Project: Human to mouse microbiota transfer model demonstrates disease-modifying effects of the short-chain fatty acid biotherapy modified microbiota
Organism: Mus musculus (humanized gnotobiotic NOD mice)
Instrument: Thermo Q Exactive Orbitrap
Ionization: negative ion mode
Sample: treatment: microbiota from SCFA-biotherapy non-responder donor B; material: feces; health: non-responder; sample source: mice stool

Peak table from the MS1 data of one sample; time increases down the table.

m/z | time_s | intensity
106.0409 | 11 | 1.5e6
132.0565 | 28 | 2.8e5
106.0409 | 40 | 1.6e6
107.0360 | 40 | 2.7e5
106.0409 | 45 | 2.3e6
109.0405 | 45 | 4.8e5
107.0361 | 45 | 3.4e5
106.0409 | 68 | 1.9e6
107.0361 | 68 | 3.8e5
109.0405 | 68 | 3.6e5
106.0409 | 95 | 2.7e6
109.0405 | 95 | 5.4e5
107.0361 | 95 | 4.9e5
132.0565 | 95 | 2.9e5
145.0515 | 95 | 2.6e5
136.0514 | 95 | 2.6e5
163.0621 | 95 | 2.5e5
107.0361 | 106 | 5.6e5
109.0405 | 106 | 5.0e5
132.0565 | 106 | 3.1e5
145.0516 | 106 | 2.9e5
136.0514 | 106 | 2.5e5
106.0409 | 154 | 1.9e6
107.0361 | 154 | 3.7e5
487.3049 | 175 | 8.5e5
713.4731 | 175 | 3.0e5
1020.5074 | 181 | 2.8e5
509.2497 | 183 | 2.6e6
924.5065 | 183 | 6.8e5
769.5009 | 183 | 3.1e5
741.5210 | 183 | 3.1e5
746.5062 | 183 | 3.0e5
897.4864 | 183 | 2.7e5
666.0588 | 184 | 2.3e6
326.2248 | 184 | 2.0e6
566.4785 | 184 | 1.3e6
449.7501 | 184 | 5.3e5
453.8596 | 184 | 5.1e5
452.8505 | 184 | 3.8e5
771.5145 | 184 | 3.5e5
